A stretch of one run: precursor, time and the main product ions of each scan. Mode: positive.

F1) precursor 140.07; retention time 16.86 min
140.069(1.00) 134.997(0.14) 116.986(0.19) 114.090(0.03) 105.850(0.03) 98.976(0.29) 74.097(0.98) 71.953(0.03) 56.966(0.03) 52.970(0.03)

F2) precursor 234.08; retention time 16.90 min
234.076(0.45) 164.067(0.07) 163.846(0.06) 144.993(0.98) 128.954(1.00) 112.074(0.28) 103.917(0.05)

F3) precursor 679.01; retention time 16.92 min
641.614(0.09) 587.026(0.09) 433.011(0.08) 268.999(0.80) 261.201(0.08) 201.760(0.07) 186.996(1.00) 128.954(0.15) 104.993(0.61) 51.043(0.05)

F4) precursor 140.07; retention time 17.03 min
140.069(1.00) 134.997(0.23) 116.986(0.31) 98.976(0.44) 74.097(0.87) 56.966(0.06)

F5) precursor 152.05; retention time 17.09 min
152.047(1.00) 136.014(0.06) 73.933(0.05) 59.074(0.43) 58.066(0.38)

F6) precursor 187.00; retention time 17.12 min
105.996(0.02) 104.993(1.00) 88.022(0.61) 83.086(0.09) 75.002(0.02)

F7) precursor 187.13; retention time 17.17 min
187.126(0.33) 126.939(0.03) 105.996(0.03) 104.993(0.68) 88.022(1.00) 83.086(0.13)

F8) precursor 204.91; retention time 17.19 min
164.921(0.70) 149.024(1.00) 116.054(0.06) 62.983(0.04) 57.071(0.24)

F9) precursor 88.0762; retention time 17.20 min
88.076(1.00) 72.082(0.16) 72.045(0.05) 70.066(0.32) 68.050(0.01)

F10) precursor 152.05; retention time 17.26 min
152.048(1.00) 133.826(0.03) 89.061(0.04) 59.074(0.43) 58.066(0.40)

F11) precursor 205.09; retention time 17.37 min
164.920(0.12) 158.082(0.05) 149.024(1.00) 116.053(0.08) 57.071(0.22)

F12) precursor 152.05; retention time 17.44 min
152.048(1.00) 129.973(0.03) 74.990(0.03) 59.979(0.03) 59.074(0.43) 58.066(0.37) 50.001(0.03)

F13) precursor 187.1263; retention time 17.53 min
187.127(0.34) 104.993(0.13) 88.022(1.00) 83.086(0.13)

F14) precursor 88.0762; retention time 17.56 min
88.076(1.00) 72.082(0.15) 72.045(0.04) 70.066(0.31)

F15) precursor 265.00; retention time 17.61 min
265.004(0.75) 256.005(0.10) 241.988(1.00) 238.875(0.07) 223.977(0.33) 79.054(0.05)

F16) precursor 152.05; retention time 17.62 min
152.048(1.00) 124.037(0.04) 89.907(0.04) 67.995(0.03) 62.976(0.03) 59.074(0.43) 58.992(0.03) 58.066(0.47)

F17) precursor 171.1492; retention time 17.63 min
171.150(0.82) 100.063(0.03) 89.072(1.00) 83.086(0.07) 72.045(0.64)

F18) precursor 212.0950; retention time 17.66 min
212.096(1.00) 138.916(0.07) 90.092(0.11) 88.077(0.11)

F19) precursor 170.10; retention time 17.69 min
170.097(0.58) 105.892(0.06) 89.072(1.00) 83.086(0.07) 72.045(0.51)

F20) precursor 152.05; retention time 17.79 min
152.047(1.00) 79.086(0.03) 70.000(0.04) 62.931(0.03) 59.074(0.43) 58.066(0.38)

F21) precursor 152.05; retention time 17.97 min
152.048(1.00) 117.900(0.03) 59.074(0.43) 58.066(0.45)

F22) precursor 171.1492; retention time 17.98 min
171.150(0.77) 89.072(1.00) 83.087(0.11) 72.045(0.63)

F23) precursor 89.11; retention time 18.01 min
72.082(1.00) 72.045(0.23) 71.069(0.03) 70.066(0.39)

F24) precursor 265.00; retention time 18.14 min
256.004(0.11) 241.988(1.00) 223.977(0.34) 132.942(0.06)

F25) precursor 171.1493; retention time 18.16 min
171.150(0.71) 89.072(1.00) 83.086(0.11) 72.045(0.50)

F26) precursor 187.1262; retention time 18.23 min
187.127(0.24) 155.200(0.03) 88.022(1.00) 83.086(0.13)

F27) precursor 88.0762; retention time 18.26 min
88.077(1.00) 72.082(0.15) 72.045(0.05) 70.066(0.32)

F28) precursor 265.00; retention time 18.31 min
256.003(0.35) 241.989(1.00) 223.977(0.51) 169.086(0.06) 140.107(0.07)

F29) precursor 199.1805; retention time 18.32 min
199.181(0.15) 154.808(0.03) 116.987(0.03) 111.118(0.13) 100.076(0.21) 83.086(0.03) 74.097(1.00) 69.071(0.12)

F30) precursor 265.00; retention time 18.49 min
265.004(0.58) 256.003(0.28) 241.989(1.00) 223.977(0.24) 211.940(0.06) 55.047(0.05)

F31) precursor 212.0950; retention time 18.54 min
212.095(1.00) 148.098(0.08) 90.969(0.05) 90.092(0.10) 88.076(0.12) 69.912(0.05)

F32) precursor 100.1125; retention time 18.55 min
100.113(0.15) 83.086(0.69) 59.061(1.00) 55.055(0.37) 54.963(0.03)

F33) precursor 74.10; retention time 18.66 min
74.097(1.00) 72.241(0.02) 59.099(0.01) 52.116(0.01)

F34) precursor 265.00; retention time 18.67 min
265.004(0.62) 256.003(0.14) 241.988(1.00) 223.977(0.35) 220.845(0.07) 209.901(0.06) 174.091(0.06) 120.024(0.05) 61.973(0.04) 50.035(0.04)

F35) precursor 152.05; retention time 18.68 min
152.048(1.00) 140.127(0.03) 94.899(0.03) 59.074(0.44) 58.066(0.30)

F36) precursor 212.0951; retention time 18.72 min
212.096(1.00) 101.908(0.05) 90.092(0.12) 88.077(0.10) 59.029(0.05)

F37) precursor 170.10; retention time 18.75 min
170.097(0.44) 89.072(1.00) 83.086(0.05) 72.045(0.56)

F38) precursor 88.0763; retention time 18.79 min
88.077(1.00) 72.082(0.14) 72.045(0.05) 70.066(0.32) 68.050(0.01)

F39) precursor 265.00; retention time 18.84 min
256.003(0.32) 241.988(1.00) 223.977(0.40) 160.833(0.07) 97.041(0.06) 60.063(0.06) 51.908(0.05)

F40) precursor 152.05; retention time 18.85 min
152.048(1.00) 134.174(0.04) 121.943(0.04) 100.993(0.04) 90.003(0.04) 74.992(0.03) 59.074(0.49) 58.066(0.38)

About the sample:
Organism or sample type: Geodermatophilaceae_bacterium
Acquired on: Q Exactive
Preparation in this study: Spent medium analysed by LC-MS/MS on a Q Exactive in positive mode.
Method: Q Exactive, positive mode, LC-MS/MS
Treatment: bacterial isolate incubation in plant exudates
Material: spent medium
Strain: URHA0031
Project: Avena isolates exudates uptake
